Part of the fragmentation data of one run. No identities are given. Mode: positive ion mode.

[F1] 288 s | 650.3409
MZ = [153.048, 165.057, 165.128, 205.078, 217.060, 235.114, 239.095, 244.141, 245.115, 249.073, 251.090, 307.117, 338.171, 501.130, 565.209, 576.242, 593.260, 621.234]
abundance = [78, 78, 92, 73, 75, 90, 87, 88, 73, 78, 80, 77, 88, 80, 100, 75, 73, 90]

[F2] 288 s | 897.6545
MZ = [239.094, 240.096, 257.104, 269.099, 275.118, 307.156, 308.160, 325.166, 326.168, 331.183, 343.176, 439.232, 452.278, 507.298, 529.284, 575.366, 611.382, 612.384]
abundance = [69, 17, 47, 11, 22, 87, 24, 66, 12, 15, 20, 20, 11, 33, 10, 10, 100, 38]

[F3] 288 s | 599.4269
MZ = [195.138, 235.126, 236.134, 245.109, 250.148, 288.121, 291.193, 302.118, 309.203, 310.205, 311.208, 313.175, 314.177, 331.189, 333.199, 335.147, 436.086, 520.222]
abundance = [6, 22, 15, 7, 7, 7, 22, 6, 100, 100, 16, 41, 11, 6, 8, 6, 7, 7]

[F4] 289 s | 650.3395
MZ = [207.070, 243.109, 249.116, 250.101, 251.084, 301.181, 366.169, 383.244, 447.194, 481.766, 489.194, 523.201, 537.247, 544.212, 547.327, 567.224, 594.286, 647.341]
abundance = [58, 49, 53, 50, 53, 53, 52, 53, 54, 51, 87, 100, 69, 56, 52, 51, 86, 53]

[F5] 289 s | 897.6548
MZ = [211.062, 239.095, 240.098, 251.094, 257.103, 275.115, 304.305, 307.155, 323.152, 325.167, 331.181, 343.178, 507.298, 508.298, 575.367, 611.379, 612.385, 613.392]
abundance = [12, 100, 12, 10, 43, 10, 10, 58, 11, 100, 14, 17, 21, 15, 12, 99, 35, 15]

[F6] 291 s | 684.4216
MZ = [99.042, 164.105, 164.132, 165.108, 239.092, 262.150, 275.114, 290.137, 291.142, 307.156, 325.168, 403.223, 404.220, 417.237, 418.239, 530.323, 532.333, 611.375]
abundance = [10, 58, 5, 6, 8, 4, 4, 100, 21, 5, 6, 5, 5, 18, 6, 9, 5, 5]

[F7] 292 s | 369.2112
MZ = [140.139, 195.063, 211.061, 234.028, 239.093, 256.142, 257.102, 289.191, 291.191, 292.191, 307.159, 308.161, 325.167, 326.176, 330.046, 349.311, 358.050, 367.242]
abundance = [6, 8, 6, 6, 12, 6, 11, 8, 100, 16, 10, 8, 10, 6, 6, 8, 7, 6]

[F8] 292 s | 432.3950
MZ = [102.088, 142.087, 166.129, 182.023, 182.127, 193.069, 239.087, 273.095, 282.188, 307.160, 308.174, 335.230, 410.185, 411.354, 422.264, 429.280, 429.316, 430.294]
abundance = [55, 73, 65, 55, 72, 65, 100, 56, 68, 91, 62, 65, 65, 64, 56, 58, 56, 58]

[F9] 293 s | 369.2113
MZ = [103.070, 115.110, 118.071, 138.996, 164.857, 211.060, 235.128, 236.137, 239.096, 253.958, 291.191, 292.194, 301.333, 307.152, 319.171, 325.167, 342.651, 366.243]
abundance = [3, 3, 3, 4, 3, 4, 5, 5, 5, 3, 100, 10, 3, 6, 3, 6, 4, 4]

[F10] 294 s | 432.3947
MZ = [149.022, 151.101, 204.099, 207.061, 215.137, 222.088, 234.071, 236.155, 241.195, 302.059, 308.149, 319.186, 321.147, 347.301, 416.289, 417.331, 422.302, 430.222]
abundance = [60, 73, 61, 63, 60, 72, 60, 68, 59, 85, 60, 72, 92, 73, 100, 65, 60, 65]

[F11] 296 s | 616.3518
MZ = [188.072, 211.062, 215.055, 230.084, 243.084, 257.111, 307.164, 309.200, 313.174, 325.158, 331.134, 331.183, 332.187, 333.199, 530.180, 613.271, 613.331, 614.351]
abundance = [6, 5, 6, 7, 7, 11, 8, 7, 11, 8, 8, 100, 16, 14, 5, 7, 6, 8]

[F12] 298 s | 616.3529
MZ = [192.094, 211.060, 217.085, 229.077, 309.160, 309.206, 313.174, 315.126, 331.141, 331.186, 332.190, 333.202, 369.668, 454.829, 489.213, 560.292, 599.394, 614.431]
abundance = [6, 7, 10, 11, 7, 16, 14, 6, 8, 100, 23, 7, 7, 6, 9, 6, 6, 10]

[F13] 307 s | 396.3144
MZ = [109.107, 117.072, 131.081, 168.070, 171.034, 175.944, 197.135, 274.951, 290.158, 293.231, 307.152, 309.213, 323.124, 326.125, 331.181, 332.202, 338.248, 378.281]
abundance = [60, 55, 56, 53, 57, 53, 55, 52, 62, 63, 78, 80, 59, 59, 100, 57, 86, 68]

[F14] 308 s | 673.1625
MZ = [164.105, 192.040, 290.137, 394.119, 397.106, 417.244, 424.185, 438.111, 439.108, 544.337, 595.283, 628.687, 637.139, 638.143, 639.142, 654.305, 670.291, 671.304]
abundance = [93, 31, 92, 29, 28, 48, 28, 46, 42, 37, 32, 30, 67, 60, 40, 33, 57, 100]

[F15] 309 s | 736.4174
MZ = [107.044, 109.103, 149.092, 164.105, 262.138, 262.185, 290.139, 291.145, 292.155, 323.689, 369.224, 401.226, 403.221, 404.223, 411.375, 417.231, 485.267, 655.221]
abundance = [9, 9, 9, 69, 18, 13, 100, 25, 10, 10, 10, 9, 62, 13, 10, 12, 9, 10]

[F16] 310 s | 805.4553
MZ = [121.066, 156.100, 164.104, 190.120, 219.114, 252.158, 273.148, 358.845, 372.209, 458.276, 459.257, 513.268, 524.281, 527.780, 551.320, 593.308, 741.391, 803.443]
abundance = [52, 75, 96, 100, 45, 93, 47, 51, 47, 63, 67, 46, 46, 46, 74, 59, 76, 67]

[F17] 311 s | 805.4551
MZ = [155.116, 156.100, 190.120, 252.157, 253.160, 301.153, 345.180, 458.266, 459.264, 550.301, 561.369, 571.349, 593.310, 614.311, 741.411, 790.377, 792.828, 801.490]
abundance = [44, 36, 66, 81, 29, 29, 34, 100, 30, 59, 30, 31, 31, 34, 49, 31, 38, 40]

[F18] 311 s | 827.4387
MZ = [100.997, 158.861, 233.092, 252.155, 274.144, 391.037, 440.210, 454.310, 484.312, 512.234, 513.233, 517.248, 572.269, 576.233, 583.267, 644.335, 763.386, 764.395]
abundance = [13, 13, 13, 14, 13, 12, 19, 12, 12, 100, 18, 16, 12, 16, 15, 15, 39, 25]

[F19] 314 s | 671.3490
MZ = [107.966, 188.106, 290.137, 300.200, 302.051, 365.149, 416.688, 438.113, 537.240, 578.862, 582.089, 589.503, 593.273, 595.831, 612.282, 638.131, 664.216, 669.062]
abundance = [34, 37, 57, 39, 35, 35, 35, 100, 36, 37, 41, 33, 58, 37, 41, 48, 42, 41]

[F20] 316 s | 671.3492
MZ = [90.968, 170.005, 176.110, 198.115, 323.936, 355.156, 417.216, 452.282, 482.512, 493.227, 495.168, 593.271, 594.271, 625.302, 639.144, 653.304, 664.678, 669.412]
abundance = [39, 40, 39, 41, 38, 45, 42, 51, 52, 48, 44, 76, 43, 41, 60, 100, 43, 41]

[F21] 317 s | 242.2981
MZ = [98.961, 112.987, 115.037, 137.044, 161.099, 162.972, 168.105, 171.078, 180.980, 185.100, 188.061, 193.971, 194.082, 210.067, 212.123, 213.038, 219.112, 234.101]
abundance = [18, 16, 18, 19, 18, 100, 18, 16, 27, 20, 20, 16, 17, 21, 18, 20, 19, 20]

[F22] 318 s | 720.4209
MZ = [145.102, 221.113, 274.109, 283.095, 289.114, 291.203, 312.119, 313.127, 313.173, 324.154, 327.150, 431.243, 563.494, 580.267, 592.300, 632.735, 661.875, 718.492]
abundance = [63, 71, 65, 67, 69, 67, 96, 59, 69, 63, 65, 96, 59, 59, 100, 61, 76, 61]

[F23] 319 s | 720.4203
MZ = [109.063, 119.077, 164.101, 312.119, 313.117, 339.145, 343.148, 362.201, 363.196, 379.269, 431.241, 432.251, 437.313, 452.274, 571.308, 596.026, 659.006, 717.276]
abundance = [17, 19, 17, 37, 22, 23, 17, 17, 22, 17, 100, 36, 19, 27, 31, 17, 26, 20]

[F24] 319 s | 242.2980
MZ = [45.974, 60.908, 72.878, 115.979, 137.959, 148.078, 162.975, 164.921, 169.098, 177.163, 180.980, 181.044, 193.105, 198.101, 203.108, 217.224, 225.073, 231.096]
abundance = [28, 21, 29, 24, 31, 25, 100, 22, 23, 22, 50, 27, 31, 30, 31, 26, 28, 25]

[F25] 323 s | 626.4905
MZ = [177.023, 202.123, 263.121, 263.143, 325.235, 331.174, 335.279, 363.187, 368.123, 376.210, 497.311, 499.349, 500.351, 541.282, 547.248, 551.302, 594.357, 600.208]
abundance = [28, 48, 24, 23, 29, 23, 29, 23, 24, 28, 26, 100, 41, 27, 29, 32, 31, 23]

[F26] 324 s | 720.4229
MZ = [245.070, 277.153, 291.170, 304.140, 312.119, 313.122, 358.154, 362.193, 397.212, 400.196, 431.243, 432.249, 527.273, 556.254, 568.282, 592.221, 620.263, 622.338]
abundance = [14, 9, 17, 11, 53, 16, 9, 9, 9, 13, 100, 19, 9, 20, 9, 10, 10, 9]

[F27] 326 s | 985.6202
MZ = [230.114, 278.985, 301.212, 309.083, 368.651, 572.230, 605.064, 669.105, 680.921, 720.370, 721.385, 753.506, 782.353, 871.006, 917.672, 938.127, 942.687, 968.657]
abundance = [78, 74, 71, 69, 72, 71, 69, 72, 71, 100, 91, 81, 71, 71, 69, 71, 90, 83]

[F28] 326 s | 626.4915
MZ = [105.068, 121.062, 202.121, 206.924, 292.138, 311.158, 369.190, 378.258, 453.153, 472.125, 499.350, 500.351, 501.349, 512.241, 512.392, 518.408, 531.257, 574.185]
abundance = [15, 16, 31, 17, 16, 15, 15, 15, 19, 15, 100, 30, 22, 18, 19, 22, 15, 15]

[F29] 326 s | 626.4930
MZ = [105.068, 155.113, 161.109, 252.192, 257.093, 318.849, 351.920, 401.222, 418.796, 457.196, 466.207, 477.186, 499.351, 500.354, 507.231, 536.237, 582.458, 606.461]
abundance = [19, 15, 15, 14, 16, 15, 14, 16, 21, 15, 14, 14, 100, 50, 18, 17, 16, 16]

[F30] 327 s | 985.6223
MZ = [217.113, 299.064, 329.072, 343.149, 353.827, 481.173, 547.882, 606.177, 645.234, 655.278, 665.348, 686.334, 720.375, 721.394, 728.068, 753.479, 761.998, 781.193]
abundance = [26, 28, 40, 37, 29, 46, 31, 28, 32, 38, 29, 32, 100, 49, 28, 31, 33, 28]

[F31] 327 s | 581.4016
MZ = [165.128, 213.044, 224.160, 227.006, 270.095, 290.165, 290.990, 359.665, 369.670, 377.187, 379.200, 411.174, 422.896, 461.261, 523.169, 525.205, 579.281, 579.319]
abundance = [65, 62, 71, 70, 71, 74, 85, 65, 64, 73, 64, 68, 74, 89, 68, 70, 73, 100]

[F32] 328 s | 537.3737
MZ = [149.092, 164.107, 203.176, 291.764, 305.166, 311.186, 321.116, 332.159, 369.025, 382.201, 427.084, 429.473, 457.167, 464.150, 469.064, 475.300, 482.155, 498.482]
abundance = [69, 60, 85, 64, 67, 100, 72, 61, 72, 57, 70, 73, 58, 58, 63, 69, 60, 70]

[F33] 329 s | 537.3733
MZ = [111.044, 121.066, 222.019, 323.102, 332.209, 368.669, 368.986, 369.690, 371.161, 395.105, 402.254, 457.152, 471.705, 480.490, 501.267, 533.267, 535.292, 535.327]
abundance = [52, 43, 44, 53, 48, 100, 48, 53, 49, 46, 49, 45, 53, 51, 80, 45, 88, 57]

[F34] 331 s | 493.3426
MZ = [125.056, 137.056, 142.060, 145.100, 259.113, 302.111, 331.183, 333.135, 333.710, 334.206, 334.713, 391.108, 410.181, 422.216, 429.265, 434.151, 462.992, 464.844]
abundance = [41, 31, 37, 33, 48, 43, 32, 43, 100, 45, 44, 32, 33, 32, 43, 34, 33, 37]

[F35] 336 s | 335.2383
MZ = [109.099, 114.054, 134.097, 137.114, 170.928, 179.962, 207.013, 207.124, 210.097, 217.195, 258.275, 265.139, 277.147, 290.158, 313.054, 313.100, 315.184, 332.326]
abundance = [53, 77, 54, 56, 62, 56, 60, 56, 51, 56, 94, 100, 62, 60, 52, 54, 79, 54]

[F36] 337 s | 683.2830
MZ = [109.903, 201.142, 227.084, 327.147, 415.202, 417.233, 463.258, 559.325, 560.327, 579.439, 603.312, 605.320, 610.315, 616.857, 623.240, 624.238, 641.271, 669.425]
abundance = [32, 32, 94, 34, 32, 49, 49, 100, 45, 35, 87, 34, 32, 37, 44, 42, 42, 31]

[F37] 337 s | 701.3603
MZ = [88.104, 99.043, 164.105, 165.110, 219.159, 262.138, 268.906, 290.136, 291.143, 292.151, 417.243, 418.243, 437.197, 544.340, 545.343, 600.277, 632.244, 683.316]
abundance = [11, 11, 95, 12, 11, 14, 9, 100, 24, 10, 44, 24, 10, 20, 21, 10, 10, 13]

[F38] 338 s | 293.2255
MZ = [112.096, 113.095, 119.095, 140.106, 149.021, 160.129, 163.144, 165.110, 187.044, 202.975, 214.918, 214.948, 251.093, 263.098, 273.215, 277.217, 290.134, 291.193]
abundance = [27, 28, 25, 31, 100, 90, 27, 42, 25, 27, 25, 28, 28, 28, 38, 39, 31, 83]

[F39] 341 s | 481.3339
MZ = [142.936, 179.081, 214.082, 214.169, 270.121, 281.043, 291.190, 293.255, 307.141, 345.214, 346.212, 381.311, 382.318, 388.185, 447.319, 475.808, 478.330, 479.276]
abundance = [22, 20, 18, 20, 18, 19, 20, 20, 17, 100, 18, 32, 19, 19, 20, 20, 18, 39]

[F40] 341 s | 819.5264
MZ = [321.142, 421.232, 422.233, 423.239]
abundance = [11, 100, 18, 6]

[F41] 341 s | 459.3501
MZ = [125.091, 136.073, 136.107, 137.077, 153.100, 168.100, 168.142, 179.001, 183.120, 185.126, 201.130, 215.140, 219.097, 273.214, 281.163, 312.691, 323.231, 324.233]
abundance = [4, 6, 4, 6, 4, 20, 5, 4, 5, 12, 4, 4, 5, 5, 4, 4, 100, 16]

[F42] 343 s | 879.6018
MZ = [421.233, 479.283, 481.303, 482.305, 483.313]
abundance = [12, 3, 100, 36, 5]

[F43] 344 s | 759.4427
MZ = [271.114, 277.151, 293.204, 321.143, 339.178, 341.145, 361.235, 365.133, 367.161, 397.212, 416.232, 421.231, 423.253, 487.269, 587.293, 715.364, 741.384, 742.380]
abundance = [12, 11, 9, 11, 9, 12, 14, 11, 19, 17, 9, 100, 9, 10, 9, 11, 47, 29]

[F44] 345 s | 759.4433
MZ = [156.060, 270.110, 277.150, 341.141, 361.235, 367.158, 368.165, 369.212, 385.171, 397.212, 415.219, 421.230, 512.275, 568.273, 715.362, 716.370, 741.380, 742.388]
abundance = [11, 18, 18, 9, 9, 29, 10, 9, 15, 19, 10, 65, 9, 11, 23, 11, 100, 27]

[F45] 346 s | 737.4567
MZ = [131.047, 146.117, 202.121, 220.097, 224.059, 264.123, 335.194, 336.202, 363.190, 364.191, 421.232, 422.230, 476.285, 508.298, 509.306, 511.306, 592.297, 733.335]
abundance = [39, 14, 23, 14, 10, 37, 38, 12, 37, 18, 14, 11, 12, 100, 38, 12, 10, 11]

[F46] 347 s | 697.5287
MZ = [158.964, 164.104, 237.132, 264.123, 265.210, 290.134, 291.141, 292.114, 419.215, 420.215, 433.223, 544.625, 546.314, 547.321, 619.954, 629.391, 693.469, 694.486]
abundance = [21, 49, 21, 98, 19, 46, 24, 43, 100, 31, 20, 21, 69, 28, 23, 20, 25, 22]

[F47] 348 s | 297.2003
MZ = [103.052, 127.069, 149.087, 161.131, 163.114, 171.099, 177.164, 179.142, 190.138, 204.130, 206.200, 220.930, 238.133, 251.197, 257.105, 259.277, 277.213, 295.220]
abundance = [48, 43, 47, 100, 45, 77, 45, 87, 46, 45, 49, 44, 47, 49, 49, 47, 87, 59]

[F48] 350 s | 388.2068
MZ = [131.049, 134.097, 151.080, 170.075, 210.077, 242.071, 244.063, 250.130, 305.080, 309.168, 320.158, 349.171, 369.140, 370.154, 372.425, 379.180, 381.153, 385.291]
abundance = [100, 30, 31, 37, 32, 39, 30, 32, 31, 44, 32, 32, 32, 32, 35, 50, 49, 37]

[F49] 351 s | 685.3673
MZ = [276.160, 290.142, 365.138, 366.143, 371.158, 395.200, 456.779, 493.283, 583.268, 593.276, 594.275, 603.313, 621.244, 621.281, 623.238, 667.309, 668.327, 683.245]
abundance = [23, 29, 37, 34, 34, 23, 23, 22, 23, 100, 31, 24, 40, 37, 23, 50, 34, 72]

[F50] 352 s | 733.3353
MZ = [131.046, 146.114, 202.121, 220.097, 230.118, 231.115, 246.114, 264.118, 317.184, 335.194, 336.203, 363.191, 433.248, 508.301, 509.304, 555.209, 592.304, 655.254]
abundance = [14, 9, 13, 9, 18, 9, 10, 21, 10, 47, 12, 25, 9, 100, 15, 10, 19, 17]

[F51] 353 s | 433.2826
MZ = [136.972, 149.018, 157.103, 167.044, 226.951, 229.074, 241.216, 284.350, 356.738, 373.181, 387.181, 394.246, 412.026, 416.286, 430.268, 430.326, 431.278, 431.317]
abundance = [68, 46, 42, 51, 63, 44, 56, 45, 68, 45, 66, 44, 43, 100, 92, 44, 75, 94]

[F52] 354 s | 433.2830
MZ = [135.080, 147.031, 226.950, 261.200, 282.162, 349.207, 352.312, 362.118, 373.977, 379.331, 395.201, 412.268, 416.295, 430.329, 430.774, 431.276, 431.306, 431.313]
abundance = [33, 35, 48, 31, 32, 33, 35, 35, 31, 31, 38, 34, 91, 37, 52, 100, 31, 38]

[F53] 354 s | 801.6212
MZ = [137.128, 145.095, 151.116, 217.083, 225.118, 285.149, 289.193, 325.924, 374.158, 388.178, 390.204, 397.289, 463.185, 470.155, 515.322, 592.363, 687.021, 797.565]
abundance = [80, 98, 96, 80, 94, 80, 85, 78, 98, 89, 76, 89, 85, 100, 94, 87, 78, 87]

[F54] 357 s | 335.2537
MZ = [131.083, 134.981, 136.921, 173.094, 194.152, 205.114, 222.147, 222.188, 223.153, 243.175, 277.080, 286.893, 313.170, 322.102, 332.333, 333.168, 333.204, 333.335]
abundance = [6, 7, 5, 7, 8, 6, 100, 6, 19, 6, 7, 6, 6, 7, 7, 6, 29, 10]

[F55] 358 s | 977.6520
MZ = [222.148, 223.152, 324.225, 335.232, 336.235, 545.369, 658.453, 659.453]
abundance = [46, 6, 3, 100, 20, 12, 10, 4]

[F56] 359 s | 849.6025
MZ = [194.153, 222.147, 223.150, 274.140, 335.231, 336.234, 628.406, 629.405]
abundance = [7, 100, 18, 9, 95, 18, 4, 3]

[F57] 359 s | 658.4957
MZ = [194.153, 196.130, 214.094, 222.147, 223.153, 241.214, 309.192, 335.232, 335.291, 336.235, 337.244, 356.163, 366.060, 436.762, 437.310, 495.253, 508.264, 611.839]
abundance = [12, 5, 3, 59, 10, 4, 3, 100, 5, 19, 6, 4, 4, 3, 5, 3, 14, 4]

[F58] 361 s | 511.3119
MZ = [196.131, 275.099, 291.144, 307.678, 308.180, 335.208, 341.156, 350.199, 355.155, 355.651, 397.699, 422.220, 501.269, 507.804, 508.272, 508.771, 509.273, 509.778]
abundance = [6, 5, 6, 6, 9, 5, 5, 5, 9, 8, 8, 5, 9, 5, 100, 96, 49, 19]

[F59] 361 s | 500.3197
MZ = [186.087, 194.151, 222.148, 223.150, 335.231, 336.234, 340.719, 341.220, 341.718, 342.123, 342.228, 343.123, 436.267, 436.768, 437.271, 437.773, 455.207, 497.321]
abundance = [7, 9, 100, 11, 52, 16, 55, 20, 9, 14, 5, 4, 58, 38, 12, 5, 3, 4]

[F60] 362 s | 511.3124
MZ = [121.064, 161.060, 202.128, 292.161, 307.683, 341.655, 355.147, 397.701, 417.226, 419.208, 430.266, 453.717, 501.274, 508.270, 508.496, 508.772, 509.274, 509.772]
abundance = [7, 6, 5, 5, 10, 13, 7, 10, 9, 6, 6, 5, 10, 79, 6, 100, 62, 24]

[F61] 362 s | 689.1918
MZ = [209.105, 363.047, 436.131, 437.134, 438.129, 439.133, 479.794, 508.266, 566.118, 567.116, 637.208, 653.169, 654.175, 655.170, 669.229, 686.155, 687.145, 687.252]
abundance = [14, 25, 100, 24, 27, 40, 14, 21, 27, 24, 15, 41, 21, 23, 18, 21, 21, 38]

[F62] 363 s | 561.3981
MZ = [146.094, 164.109, 199.123, 266.077, 365.142, 387.267, 389.261, 409.195, 432.291, 444.275, 461.316, 462.294, 463.294, 508.760, 522.177, 559.253, 559.350, 559.669]
abundance = [8, 12, 7, 10, 10, 12, 7, 8, 8, 10, 10, 100, 33, 10, 8, 11, 13, 12]

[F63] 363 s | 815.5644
MZ = [133.084, 143.081, 159.117, 189.086, 222.145, 261.104, 391.207, 397.892, 492.864, 646.862, 661.411, 689.350, 738.270, 764.990, 781.298, 787.101, 811.483, 812.570]
abundance = [77, 60, 75, 67, 60, 65, 55, 73, 60, 64, 59, 100, 63, 68, 67, 75, 75, 79]

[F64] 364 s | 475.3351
MZ = [78.076, 135.108, 181.122, 199.117, 248.059, 249.164, 287.972, 293.214, 336.139, 339.156, 373.220, 395.110, 441.272, 450.771, 464.331, 472.400, 472.724, 473.344]
abundance = [10, 10, 8, 9, 9, 8, 9, 8, 8, 8, 8, 8, 8, 10, 13, 10, 10, 100]

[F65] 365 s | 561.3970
MZ = [221.137, 226.066, 226.943, 266.074, 290.138, 291.192, 306.346, 316.224, 387.262, 388.256, 408.158, 417.285, 444.285, 462.292, 463.295, 521.173, 552.869, 559.375]
abundance = [13, 7, 8, 9, 8, 6, 6, 8, 15, 7, 7, 7, 7, 100, 26, 6, 5, 9]

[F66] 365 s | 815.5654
MZ = [136.047, 151.028, 230.111, 265.162, 270.985, 370.273, 401.653, 413.741, 564.379, 603.318, 615.256, 638.135, 646.523, 751.508, 771.228, 771.527, 780.803, 813.519]
abundance = [79, 96, 82, 75, 89, 79, 91, 79, 100, 100, 79, 75, 75, 77, 75, 75, 75, 88]

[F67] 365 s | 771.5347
MZ = [133.080, 158.962, 172.080, 218.137, 245.115, 276.140, 292.904, 326.071, 339.175, 345.165, 500.774, 549.177, 620.267, 649.639, 700.879, 718.386, 733.589, 769.494]
abundance = [67, 100, 55, 55, 53, 59, 56, 60, 98, 84, 54, 54, 54, 54, 59, 61, 55, 56]

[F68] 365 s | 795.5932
MZ = [251.204, 260.066, 265.172, 265.957, 335.249, 342.191, 371.146, 431.233, 436.514, 501.135, 515.155, 561.352, 562.381, 644.319, 682.777, 725.407, 793.527, 793.591]
abundance = [19, 21, 20, 19, 27, 19, 20, 21, 24, 18, 18, 20, 22, 20, 24, 19, 100, 21]

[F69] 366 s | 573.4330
MZ = [199.128, 207.139, 210.111, 220.147, 223.027, 244.085, 250.035, 254.145, 279.201, 298.163, 313.181, 333.165, 368.995, 483.283, 535.850, 541.850, 571.308, 571.358]
abundance = [64, 66, 71, 62, 72, 71, 63, 79, 64, 83, 72, 62, 62, 64, 67, 70, 67, 100]

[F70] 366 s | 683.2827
MZ = [157.083, 227.086, 397.297, 463.261, 529.275, 559.320, 560.321, 603.312, 604.185, 604.315, 621.238, 622.247, 623.236, 624.242, 639.250, 641.243, 647.160, 680.426]
abundance = [14, 35, 19, 20, 17, 100, 25, 86, 17, 30, 62, 17, 91, 37, 60, 47, 16, 14]

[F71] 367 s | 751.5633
MZ = [170.018, 173.131, 211.147, 219.125, 219.179, 249.060, 254.133, 291.231, 333.197, 337.154, 419.660, 511.831, 514.401, 639.258, 667.150, 683.232, 685.245, 749.496]
abundance = [28, 29, 31, 32, 32, 35, 32, 48, 28, 34, 33, 32, 32, 41, 28, 76, 51, 100]

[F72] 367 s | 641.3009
MZ = [99.047, 189.106, 211.120, 459.276, 503.208, 517.185, 519.244, 521.217, 523.221, 533.210, 539.227, 547.234, 549.222, 551.211, 578.204, 623.252, 639.296, 639.404]
abundance = [22, 30, 24, 26, 31, 23, 25, 34, 28, 25, 25, 23, 27, 28, 25, 23, 21, 100]

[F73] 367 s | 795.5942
MZ = [165.108, 191.110, 226.955, 257.051, 269.153, 277.140, 298.166, 333.259, 339.174, 381.186, 423.260, 481.023, 512.885, 519.963, 589.939, 671.831, 733.232, 793.523]
abundance = [21, 23, 21, 21, 23, 18, 22, 22, 18, 28, 21, 18, 21, 21, 26, 19, 20, 100]

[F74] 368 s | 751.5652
MZ = [183.201, 207.107, 291.229, 292.257, 324.825, 335.122, 361.270, 436.269, 437.310, 505.792, 555.642, 557.858, 603.318, 603.367, 624.251, 635.327, 683.246, 749.501]
abundance = [17, 15, 15, 16, 17, 15, 16, 15, 18, 16, 15, 20, 25, 16, 16, 16, 27, 100]

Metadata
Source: Cyanobacteria
Mass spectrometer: maXis
Preparation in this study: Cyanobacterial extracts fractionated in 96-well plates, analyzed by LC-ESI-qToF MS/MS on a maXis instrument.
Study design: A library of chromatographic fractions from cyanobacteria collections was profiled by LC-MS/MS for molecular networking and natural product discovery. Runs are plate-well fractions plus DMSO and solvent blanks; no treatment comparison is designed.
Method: LC-ESI-qToF MS/MS, maXis
Study: Cyanobacteria
Accession: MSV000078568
